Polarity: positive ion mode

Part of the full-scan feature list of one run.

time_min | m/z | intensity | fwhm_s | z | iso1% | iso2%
7.69 | 362.244 | 3.3e3 | 5 | - | - | -
7.69 | 281.247 | 1.6e4 | 3 | - | - | -
7.69 | 344.242 | 7.3e3 | 3 | 1 | 28 | 15
7.69 | 360.221 | 6.9e3 | 3 | - | - | -
7.69 | 792.580 | 5.9e3 | 6 | - | - | -
7.69 | 769.574 | 5.7e3 | 25 | - | - | -
7.69 | 844.525 | 5.5e3 | 20 | 1 | 38 | 66
7.69 | 794.582 | 5.5e3 | 8 | 1 | 37 | -
7.69 | 896.535 | 4.9e3 | 3 | 1 | 41 | 22
7.69 | 341.160 | 4.8e3 | 3 | - | - | -
7.69 | 802.536 | 4.4e3 | 2 | - | - | -
7.69 | 303.217 | 3.8e3 | 3 | - | - | -
7.69 | 335.163 | 3.7e3 | 3 | - | - | -
7.69 | 175.146 | 2.8e3 | 3 | - | - | -
7.70 | 325.212 | 1.2e4 | 3 | 1 | 17 | -
7.70 | 766.566 | 1.1e4 | 12 | 1 | 30 | -
7.70 | 723.495 | 9.1e3 | 4 | - | - | -
7.70 | 876.565 | 8.5e3 | 3 | 1 | 40 | 22
7.70 | 494.317 | 6.6e3 | 28 | 1 | 18 | -
7.70 | 742.535 | 5.7e3 | 35 | - | - | -
7.70 | 755.538 | 5.7e3 | 3 | - | - | -
7.70 | 639.390 | 5.3e3 | 3 | 1 | 40 | 59
7.70 | 393.197 | 3.5e3 | 4 | - | - | -
7.70 | 872.537 | 3.3e3 | 3 | 1 | 32 | -
7.70 | 740.530 | 2.7e3 | 2 | - | - | -
7.71 | 538.343 | 5.4e3 | 28 | - | - | -
7.71 | 182.962 | 4.7e3 | 61 | - | - | -
7.72 | 362.237 | 2.9e3 | 18 | - | - | -
7.72 | 357.299 | 6.1e3 | 3 | - | - | -
7.72 | 265.253 | 4.9e3 | 3 | 1 | 22 | -
7.73 | 383.278 | 4.1e3 | 61 | - | - | -
7.73 | 407.317 | 3.4e3 | 1 | - | - | -
7.74 | 546.486 | 8.3e3 | 9 | 1 | 33 | -
7.74 | 415.234 | 4.7e3 | 3 | - | - | -
7.74 | 429.299 | 2.9e3 | 3 | 1 | 36 | -
7.74 | 399.256 | 2.6e3 | 15 | - | - | -
7.76 | 280.095 | 3.4e3 | 10 | - | - | -
7.77 | 735.587 | 3.2e3 | 10 | - | - | -
7.78 | 702.540 | 3.4e3 | 9 | - | - | -
7.78 | 743.534 | 2.8e3 | 3 | - | - | -
7.79 | 217.107 | 5.7e3 | 5 | - | - | -
7.79 | 709.493 | 4.3e3 | 64 | - | - | -
7.79 | 913.526 | 3.8e3 | 21 | 1 | 52 | -
7.79 | 628.501 | 2.7e3 | 2 | - | - | -
7.79 | 492.344 | 5.6e3 | 3 | - | - | -
7.79 | 554.320 | 5.2e3 | 4 | 1 | 25 | -
7.79 | 229.139 | 5.1e3 | 3 | - | - | -
7.79 | 369.340 | 4.6e3 | 3 | 1 | 27 | -
7.79 | 166.104 | 3.8e3 | 11 | - | - | -
7.79 | 236.073 | 3.3e3 | 10 | - | - | -
7.80 | 210.127 | 4.5e3 | 3 | - | - | -
7.80 | 889.528 | 3.6e3 | 3 | 1 | 58 | -
7.81 | 104.106 | 7.0e3 | 5 | - | - | -
7.81 | 584.471 | 3.3e3 | 3 | 1 | 31 | -
7.81 | 534.391 | 2.7e3 | 72 | - | - | -
7.81 | 560.412 | 2.6e3 | 4 | - | - | -
7.82 | 279.092 | 2.0e4 | 98 | - | - | -
7.82 | 331.262 | 1.5e4 | 2 | 1 | 20 | -
7.82 | 387.182 | 5.7e3 | 2 | 1 | 27 | 35
7.82 | 369.209 | 2.6e3 | 3 | - | - | -
7.82 | 361.233 | 1.1e4 | 45 | - | - | -
7.82 | 375.225 | 1.0e4 | 3 | 1 | 23 | -
7.82 | 354.280 | 4.7e3 | 3 | - | - | -
7.82 | 437.194 | 4.3e3 | 7 | 1 | 27 | -
7.82 | 445.335 | 3.9e3 | 44 | - | - | -
7.83 | 413.267 | 8.0e3 | 41 | - | - | -
7.83 | 603.531 | 5.4e3 | 13 | - | - | -
7.83 | 441.252 | 4.0e3 | 3 | - | - | -
7.83 | 167.986 | 3.6e3 | 25 | - | - | -
7.83 | 471.333 | 3.4e3 | 41 | - | - | -
7.83 | 540.447 | 3.4e3 | 3 | 1 | 32 | -
7.83 | 91.008 | 2.9e3 | 28 | - | - | -
7.83 | 339.288 | 2.3e4 | 4 | 1 | 20 | -
7.83 | 357.299 | 1.2e4 | 3 | 1 | 22 | -
7.83 | 379.281 | 1.0e4 | 3 | 1 | 16 | -
7.83 | 99.513 | 1.0e4 | 26 | - | - | -
7.83 | 265.253 | 8.6e3 | 3 | - | - | -
7.84 | 558.351 | 1.3e4 | 4 | - | - | -
7.84 | 229.142 | 5.9e3 | 13 | - | - | -
7.85 | 578.417 | 1.8e4 | 4 | 1 | 23 | -
7.85 | 559.374 | 3.1e3 | 8 | - | - | -
7.85 | 496.418 | 2.7e3 | 3 | - | - | -
7.85 | 91.505 | 1.3e4 | 29 | - | - | -
7.85 | 794.590 | 5.8e3 | 10 | - | - | -
7.85 | 345.211 | 5.3e3 | 3 | 1 | 23 | -
7.85 | 100.510 | 4.2e3 | 27 | - | - | -
7.85 | 289.254 | 3.8e3 | 3 | - | - | -
7.86 | 600.399 | 8.6e3 | 3 | 1 | 32 | -
7.86 | 351.229 | 7.0e3 | 3 | - | - | -
7.86 | 495.246 | 7.0e3 | 8 | 1 | 22 | -
7.86 | 774.541 | 5.6e3 | 37 | 1 | 32 | -
7.86 | 69.994 | 3.1e3 | 24 | - | - | -
7.86 | 515.358 | 2.7e3 | 70 | - | - | -
7.87 | 796.519 | 5.5e3 | 30 | - | - | -
7.87 | 457.349 | 2.9e3 | 3 | 1 | 36 | -
7.87 | 433.270 | 1.8e4 | 11 | - | - | -
7.87 | 165.989 | 9.3e3 | 94 | - | - | -
7.87 | 876.571 | 4.2e3 | 11 | - | - | -
7.87 | 769.579 | 3.9e3 | 2 | - | - | -
7.88 | 512.500 | 2.0e4 | 3 | 1 | 29 | 5
7.88 | 559.130 | 1.1e4 | 3 | 1 | 43 | 31
7.88 | 371.104 | 5.4e3 | 3 | - | - | -
7.88 | 355.068 | 4.5e3 | 2 | 1 | 32 | -
7.88 | 538.482 | 2.7e3 | 3 | - | - | -
7.88 | 98.961 | 1.5e4 | 26 | - | - | -
7.89 | 434.276 | 4.6e3 | 11 | - | - | -
7.89 | 894.559 | 3.1e3 | 24 | - | - | -
7.90 | 867.542 | 2.2e4 | 31 | 1 | 39 | 8
7.90 | 484.472 | 1.2e4 | 3 | 1 | 30 | -
7.90 | 794.595 | 5.0e3 | 7 | - | - | -
7.90 | 217.104 | 5.8e3 | 8 | - | - | -
7.90 | 148.087 | 4.1e3 | 93 | - | - | -
7.91 | 799.542 | 6.6e3 | 29 | 1 | 28 | -
7.91 | 560.417 | 2.7e3 | 5 | - | - | -
7.91 | 143.959 | 8.7e3 | 30 | - | - | -
7.91 | 489.361 | 7.4e3 | 80 | - | - | -
7.91 | 111.020 | 5.1e3 | 33 | - | - | -
7.91 | 863.509 | 2.8e3 | 29 | - | - | -
7.92 | 100.957 | 5.6e3 | 26 | - | - | -
7.92 | 329.272 | 3.3e3 | 3 | 2 | 47 | -
7.92 | 163.098 | 2.6e3 | 113 | - | - | -
7.93 | 740.529 | 2.9e3 | 14 | - | - | -
7.93 | 189.113 | 2.7e3 | 106 | - | - | -
7.94 | 145.954 | 4.1e3 | 26 | - | - | -
7.94 | 882.491 | 4.1e3 | 21 | - | - | -
7.94 | 825.555 | 2.6e3 | 31 | 1 | 56 | -
7.94 | 236.073 | 4.0e3 | 4 | - | - | -
7.95 | 798.539 | 2.1e4 | 33 | - | - | -
7.95 | 893.557 | 7.0e3 | 30 | - | - | -
7.95 | 142.988 | 6.1e3 | 24 | - | - | -
7.95 | 328.320 | 4.0e3 | 3 | - | - | -
7.95 | 824.552 | 7.2e3 | 36 | - | - | -
7.95 | 699.532 | 6.8e3 | 12 | - | - | -
7.95 | 713.498 | 3.9e3 | 8 | - | - | -
7.95 | 329.269 | 3.6e3 | 11 | - | - | -
7.95 | 638.452 | 3.1e3 | 12 | 1 | 37 | -
7.96 | 140.996 | 1.3e4 | 33 | - | - | -
7.96 | 428.335 | 6.2e3 | 14 | - | - | -
7.96 | 472.363 | 5.6e3 | 20 | - | - | -
7.96 | 147.932 | 3.0e3 | 18 | - | - | -
7.96 | 184.986 | 1.8e4 | 32 | 1 | 7 | 38
7.96 | 229.139 | 6.3e3 | 11 | - | - | -
7.96 | 166.106 | 4.0e3 | 12 | - | - | -
7.96 | 865.518 | 2.8e3 | 15 | - | - | -
7.97 | 400.304 | 3.8e3 | 60 | 1 | 26 | -
7.97 | 560.417 | 2.8e3 | 4 | - | - | -
7.98 | 883.501 | 2.8e3 | 22 | 1 | 33 | -
7.98 | 494.586 | 2.0e4 | 3 | - | - | -
7.98 | 604.435 | 3.5e3 | 9 | - | - | -
7.99 | 322.347 | 6.4e3 | 4 | 1 | 22 | -
7.99 | 536.408 | 3.9e3 | 3 | - | - | -
8.00 | 731.602 | 3.3e3 | 18 | - | - | -
8.01 | 280.098 | 6.2e3 | 8 | - | - | -
8.01 | 310.311 | 5.7e3 | 1 | - | - | -
8.01 | 132.057 | 2.7e3 | 1 | - | - | -
8.01 | 748.525 | 2.1e4 | 32 | 1 | 45 | -
8.01 | 184.072 | 1.8e4 | 54 | - | - | -
8.01 | 790.562 | 1.7e4 | 31 | 1 | 38 | -
8.01 | 813.557 | 4.0e3 | 13 | - | - | -
8.01 | 474.264 | 2.6e3 | 4 | - | - | -
8.02 | 389.197 | 2.3e4 | 3 | 1 | 22 | 35
8.02 | 377.242 | 1.6e4 | 3 | 1 | 19 | -
8.02 | 746.597 | 1.1e4 | 43 | - | - | -
8.02 | 770.503 | 9.6e3 | 26 | - | - | -
8.02 | 750.538 | 8.4e3 | 35 | 1 | 29 | -
8.02 | 564.339 | 7.2e3 | 3 | 1 | 30 | -
8.02 | 814.566 | 5.2e3 | 22 | 1 | 24 | -
8.02 | 763.608 | 4.0e3 | 45 | - | - | -
8.02 | 371.225 | 3.4e3 | 3 | - | - | -
8.02 | 518.355 | 1.7e4 | 4 | 1 | 23 | -
8.02 | 194.153 | 1.3e4 | 114 | - | - | -
8.02 | 229.142 | 6.0e3 | 4 | - | - | -
8.02 | 876.563 | 4.1e3 | 4 | - | - | -
8.02 | 562.417 | 3.2e3 | 4 | 1 | 36 | -
8.02 | 540.339 | 2.6e3 | 4 | - | - | -
8.03 | 745.563 | 3.9e3 | 6 | - | - | -
8.04 | 422.300 | 3.3e3 | 6 | - | - | -
8.04 | 125.083 | 1.0e4 | 28 | - | - | -
8.04 | 167.986 | 2.9e3 | 10 | - | - | -
8.05 | 220.023 | 3.3e3 | 41 | - | - | -
8.06 | 538.424 | 2.0e4 | 3 | 1 | 27 | -
8.06 | 560.407 | 1.1e4 | 5 | 1 | 33 | -
8.06 | 218.151 | 2.7e3 | 27 | - | - | -
8.06 | 229.139 | 6.0e3 | 6 | - | - | -
8.06 | 522.388 | 5.6e3 | 5 | - | - | -
8.06 | 813.617 | 3.4e3 | 16 | - | - | -
8.07 | 743.550 | 4.3e3 | 11 | - | - | -
8.07 | 445.335 | 4.0e3 | 34 | - | - | -
8.08 | 280.095 | 3.5e3 | 3 | - | - | -
8.08 | 564.437 | 1.7e4 | 3 | 1 | 27 | 7
8.08 | 199.188 | 6.7e3 | 143 | - | - | -
8.08 | 498.489 | 4.7e3 | 3 | 1 | 32 | -
8.08 | 699.527 | 3.0e3 | 6 | - | - | -
8.09 | 586.421 | 8.8e3 | 3 | 1 | 34 | 9
8.09 | 770.613 | 2.6e3 | 2 | - | - | -
8.09 | 364.262 | 2.8e3 | 28 | - | - | -
8.10 | 395.220 | 1.7e4 | 3 | 1 | 20 | 36
8.11 | 915.541 | 5.9e3 | 20 | - | - | -
8.11 | 236.070 | 4.3e3 | 3 | - | - | -
8.11 | 220.026 | 3.0e3 | 3 | - | - | -
8.11 | 466.533 | 2.7e3 | 3 | 1 | 36 | -
8.12 | 540.534 | 1.2e4 | 3 | 1 | 32 | -
8.13 | 415.218 | 2.8e3 | 13 | - | - | -
8.13 | 546.392 | 1.7e4 | 4 | 1 | 26 | 6
8.13 | 568.372 | 6.6e3 | 4 | 1 | 29 | -
8.14 | 339.288 | 4.1e3 | 8 | 1 | 25 | -
8.14 | 385.274 | 3.7e3 | 58 | - | - | -
8.15 | 339.183 | 9.6e3 | 3 | 1 | 19 | 33
8.15 | 450.291 | 6.0e3 | 88 | - | - | -
8.15 | 625.519 | 4.7e3 | 17 | 1 | 41 | -
8.15 | 713.445 | 4.2e3 | 14 | 1 | 34 | -
8.15 | 822.530 | 3.9e3 | 24 | 1 | 23 | -
8.15 | 818.599 | 3.0e3 | 36 | - | - | -
8.15 | 856.578 | 2.1e4 | 3 | 1 | 39 | 20
8.15 | 804.839 | 2.1e4 | 2 | - | - | -
8.15 | 768.574 | 2.1e4 | 8 | 1 | 30 | -
8.15 | 808.873 | 1.9e4 | 6 | - | - | -
8.15 | 754.536 | 1.9e4 | 6 | - | - | -
8.15 | 872.536 | 1.6e4 | 13 | 1 | 38 | 17
8.15 | 625.391 | 1.6e4 | 15 | 1 | 30 | 6
8.15 | 380.208 | 1.5e4 | 3 | 1 | 22 | 40
8.15 | 792.566 | 1.4e4 | 10 | 1 | 35 | -
8.15 | 820.524 | 1.3e4 | 21 | - | - | -
8.15 | 898.551 | 1.1e4 | 3 | 1 | 42 | 16
8.15 | 265.253 | 1.1e4 | 3 | 1 | 23 | -
8.15 | 846.536 | 1.0e4 | 14 | 1 | 37 | 48
8.15 | 783.074 | 9.9e3 | 2 | - | - | -
8.15 | 830.860 | 8.9e3 | 2 | - | - | -
8.15 | 740.523 | 8.5e3 | 13 | 1 | 68 | -
8.15 | 771.499 | 8.1e3 | 14 | - | - | -
8.15 | 876.568 | 8.1e3 | 6 | 1 | 35 | -
8.15 | 745.479 | 7.1e3 | 8 | - | - | -
8.15 | 816.584 | 6.9e3 | 4 | - | - | -
8.15 | 794.593 | 6.6e3 | 14 | - | - | -
8.15 | 796.584 | 5.3e3 | 1 | - | - | -
8.15 | 772.522 | 4.8e3 | 24 | - | - | -
8.16 | 301.076 | 5.4e3 | 16 | 1 | 20 | -
8.16 | 437.197 | 3.4e3 | 20 | - | - | -
8.16 | 916.547 | 2.9e3 | 17 | - | - | -
8.16 | 599.504 | 2.8e3 | 20 | - | - | -
8.17 | 248.055 | 3.2e3 | 14 | - | - | -
8.17 | 305.157 | 2.9e3 | 76 | - | - | -
8.18 | 236.073 | 4.8e3 | 8 | - | - | -
8.18 | 147.932 | 3.3e3 | 32 | - | - | -
8.18 | 158.154 | 2.8e3 | 95 | - | - | -
8.19 | 220.026 | 3.6e3 | 5 | - | - | -
8.19 | 890.528 | 5.0e3 | 26 | - | - | -
8.20 | 735.571 | 6.8e3 | 56 | - | - | -
8.20 | 730.539 | 6.4e3 | 9 | - | - | -
8.20 | 383.204 | 6.2e3 | 20 | - | - | -
8.20 | 770.572 | 6.1e3 | 6 | - | - | -
8.20 | 590.452 | 4.7e3 | 4 | 1 | 34 | -
8.21 | 718.540 | 4.4e3 | 27 | - | - | -
8.21 | 889.525 | 1.1e4 | 25 | - | - | -
8.21 | 236.070 | 4.6e3 | 3 | - | - | -
8.21 | 769.579 | 2.8e3 | 3 | - | - | -
8.21 | 603.536 | 2.6e3 | 8 | - | - | -
8.22 | 744.559 | 1.3e4 | 38 | - | - | -
8.22 | 220.023 | 3.5e3 | 3 | - | - | -
8.22 | 681.576 | 3.5e3 | 3 | 1 | 51 | -
8.23 | 229.139 | 6.3e3 | 2 | - | - | -
8.23 | 473.300 | 1.3e4 | 2 | 1 | 22 | -
8.24 | 451.317 | 1.2e4 | 3 | 1 | 27 | -
8.24 | 354.285 | 6.8e3 | 52 | - | - | -
8.24 | 651.565 | 3.9e3 | 4 | 1 | 51 | -
8.24 | 280.098 | 2.8e3 | 13 | - | - | -
8.26 | 821.528 | 5.2e3 | 23 | - | - | -
8.26 | 217.107 | 5.5e3 | 4 | - | - | -
8.27 | 719.628 | 9.7e3 | 3 | 1 | 43 | 13
8.27 | 625.518 | 3.3e3 | 9 | - | - | -
8.27 | 904.475 | 2.8e3 | 26 | 1 | 68 | -
8.27 | 230.141 | 2.6e3 | 22 | - | - | -
8.28 | 702.553 | 6.3e3 | 6 | - | - | -
8.28 | 730.529 | 4.3e3 | 3 | - | - | -
8.28 | 836.607 | 3.0e3 | 10 | - | - | -
8.28 | 560.418 | 2.7e3 | 6 | - | - | -
8.29 | 512.502 | 9.4e3 | 4 | 1 | 32 | -
8.29 | 217.104 | 5.6e3 | 6 | - | - | -
8.30 | 336.324 | 4.3e3 | 3 | - | - | -
8.31 | 494.564 | 6.7e3 | 3 | 1 | 34 | -
8.31 | 568.429 | 3.4e3 | 3 | 1 | 35 | 81
8.32 | 516.390 | 3.1e3 | 15 | 1 | 39 | -
8.32 | 248.055 | 2.9e3 | 5 | - | - | -
8.33 | 427.310 | 4.4e3 | 2 | - | - | -
8.34 | 229.139 | 7.1e3 | 9 | - | - | -
8.34 | 707.598 | 2.6e3 | 8 | - | - | -
8.35 | 472.363 | 4.7e3 | 21 | - | - | -
8.36 | 247.167 | 3.8e3 | 56 | - | - | -
8.36 | 166.104 | 4.3e3 | 21 | - | - | -
8.37 | 730.529 | 3.1e3 | 2 | - | - | -
8.37 | 312.090 | 3.2e3 | 4 | 1 | 21 | 22
8.37 | 610.578 | 3.0e3 | 4 | 1 | 48 | -
8.38 | 341.304 | 4.7e3 | 3 | 1 | 23 | -
8.39 | 217.107 | 5.4e3 | 8 | - | - | -
8.39 | 745.475 | 3.5e3 | 4 | - | - | -
8.39 | 248.059 | 3.0e3 | 3 | - | - | -
8.39 | 355.068 | 2.6e3 | 2 | 1 | 30 | -
8.40 | 633.150 | 3.2e3 | 3 | 1 | 61 | 43
8.40 | 752.521 | 2.7e3 | 8 | - | - | -
8.42 | 745.561 | 2.8e3 | 5 | - | - | -
8.44 | 229.139 | 7.3e3 | 3 | - | - | -
8.46 | 776.586 | 7.0e3 | 4 | - | - | -
8.46 | 149.081 | 4.3e3 | 58 | - | - | -
8.47 | 732.558 | 1.8e4 | 5 | 1 | 35 | -
8.47 | 166.104 | 4.1e3 | 6 | - | - | -
8.48 | 737.514 | 5.1e3 | 5 | 1 | 47 | -
8.49 | 688.534 | 2.2e4 | 4 | 1 | 36 | 8
8.50 | 693.489 | 9.3e3 | 4 | 1 | 34 | -
8.51 | 209.203 | 1.5e4 | 1 | - | - | -
8.51 | 280.098 | 8.2e3 | 1 | - | - | -
8.51 | 366.376 | 4.3e3 | 2 | - | - | -
8.51 | 167.992 | 3.7e3 | 4 | - | - | -
8.51 | 359.241 | 5.3e3 | 69 | - | - | -
8.51 | 354.284 | 5.3e3 | 26 | - | - | -
8.51 | 236.073 | 4.8e3 | 12 | - | - | -
8.52 | 649.463 | 1.7e4 | 4 | 1 | 34 | 8
8.52 | 471.333 | 4.5e3 | 8 | - | - | -
8.52 | 628.515 | 3.4e3 | 4 | 1 | 42 | -
8.52 | 721.645 | 2.9e3 | 4 | 1 | 44 | -
8.52 | 584.488 | 5.3e3 | 4 | 1 | 34 | -
8.52 | 607.387 | 2.7e3 | 4 | - | - | -
8.53 | 427.304 | 6.2e3 | 97 | - | - | -
8.53 | 540.462 | 4.8e3 | 4 | 1 | 33 | -
8.53 | 383.278 | 4.1e3 | 8 | - | - | -
8.53 | 271.151 | 2.7e3 | 3 | - | - | -
8.53 | 517.386 | 2.3e4 | 4 | 1 | 25 | 4
8.53 | 522.595 | 1.2e4 | 4 | 1 | 34 | -
8.53 | 512.427 | 7.6e3 | 3 | 1 | 28 | -
8.53 | 473.362 | 6.8e3 | 5 | 1 | 25 | -
8.53 | 835.600 | 2.9e3 | 12 | - | - | -
8.53 | 441.356 | 2.6e3 | 4 | 1 | 26 | -
8.54 | 685.436 | 8.7e3 | 11 | 1 | 37 | -
8.55 | 708.504 | 1.6e4 | 10 | 1 | 42 | 10
8.55 | 686.436 | 3.7e3 | 9 | - | - | -
8.55 | 728.580 | 2.6e3 | 3 | - | - | -
8.56 | 357.137 | 6.9e3 | 94 | - | - | -
8.56 | 220.023 | 4.3e3 | 16 | - | - | -
8.56 | 280.095 | 2.6e3 | 3 | - | - | -
8.57 | 261.130 | 6.0e3 | 86 | - | - | -
8.57 | 217.104 | 5.9e3 | 18 | - | - | -
8.57 | 467.371 | 3.0e3 | 3 | - | - | -
8.58 | 423.345 | 3.7e3 | 3 | 1 | 31 | -
8.58 | 229.142 | 7.6e3 | 6 | - | - | -
8.59 | 607.387 | 2.9e3 | 6 | 1 | 47 | -
8.59 | 166.106 | 4.7e3 | 16 | - | - | -
8.60 | 149.023 | 1.3e4 | 4 | - | - | -
8.60 | 121.028 | 3.6e3 | 4 | - | - | -
8.60 | 100.112 | 2.8e3 | 38 | - | - | -
8.60 | 413.474 | 1.3e4 | 2 | - | - | -
8.60 | 429.240 | 5.2e3 | 3 | 1 | 29 | 14
8.60 | 167.033 | 3.3e3 | 4 | - | - | -
8.61 | 792.587 | 8.7e3 | 13 | 1 | 41 | -
8.61 | 638.604 | 3.3e3 | 4 | - | - | -
8.62 | 689.558 | 3.1e3 | 9 | - | - | -
8.64 | 220.026 | 4.7e3 | 9 | - | - | -
8.66 | 220.023 | 4.8e3 | 7 | - | - | -
8.66 | 814.570 | 4.0e3 | 12 | 1 | 38 | -
8.66 | 235.043 | 2.7e3 | 140 | - | - | -
8.66 | 425.215 | 4.0e3 | 66 | 1 | 27 | -
8.67 | 788.556 | 1.7e4 | 6 | 1 | 46 | -
8.67 | 236.070 | 4.2e3 | 2 | - | - | -
8.67 | 383.204 | 2.9e3 | 22 | - | - | -
8.67 | 459.302 | 9.2e3 | 3 | 1 | 27 | -
8.67 | 403.239 | 3.8e3 | 3 | 1 | 27 | -
8.67 | 481.283 | 2.7e3 | 3 | 1 | 32 | -
8.68 | 504.362 | 3.2e3 | 3 | 1 | 33 | -
8.70 | 229.142 | 6.7e3 | 8 | - | - | -
8.71 | 236.073 | 3.6e3 | 18 | - | - | -
8.73 | 217.104 | 5.5e3 | 5 | - | - | -
8.73 | 561.416 | 2.6e3 | 4 | - | - | -
8.76 | 229.139 | 6.0e3 | 4 | - | - | -
8.76 | 321.314 | 4.9e3 | 3 | 1 | 29 | -
8.78 | 755.537 | 5.2e3 | 16 | - | - | -
8.80 | 550.628 | 7.1e3 | 4 | 1 | 36 | 8
8.80 | 754.535 | 1.4e4 | 15 | - | - | -
8.83 | 361.237 | 2.9e3 | 1 | - | - | -
8.84 | 312.325 | 1.0e4 | 4 | 1 | 23 | -
8.88 | 229.139 | 5.8e3 | 3 | - | - | -
8.88 | 441.297 | 4.7e3 | 6 | 1 | 28 | -
8.88 | 419.314 | 3.9e3 | 7 | - | - | -
8.88 | 217.104 | 5.0e3 | 3 | - | - | -
8.91 | 354.283 | 2.8e3 | 16 | - | - | -
8.91 | 361.231 | 2.6e3 | 6 | - | - | -
8.93 | 229.142 | 5.6e3 | 3 | - | - | -
8.95 | 520.509 | 1.5e4 | 6 | 1 | 32 | 6
8.96 | 560.503 | 6.0e3 | 5 | 1 | 38 | 7
8.96 | 229.139 | 5.3e3 | 2 | - | - | -
8.96 | 706.535 | 3.9e3 | 18 | 1 | 40 | -
8.96 | 166.107 | 3.7e3 | 3 | - | - | -
9.00 | 521.510 | 3.4e3 | 3 | - | - | -
9.00 | 209.203 | 1.5e4 | 1 | - | - | -
9.00 | 332.335 | 1.0e4 | 2 | - | - | -
9.00 | 280.098 | 5.7e3 | 2 | - | - | -
9.00 | 310.312 | 5.4e3 | 2 | - | - | -
9.00 | 132.056 | 4.0e3 | 2 | - | - | -
9.00 | 133.065 | 2.9e3 | 8 | - | - | -
9.02 | 226.160 | 2.6e3 | 5 | - | - | -
9.03 | 149.931 | 4.6e3 | 98 | - | - | -
9.03 | 147.932 | 4.1e3 | 31 | - | - | -
9.03 | 229.142 | 6.0e3 | 5 | - | - | -
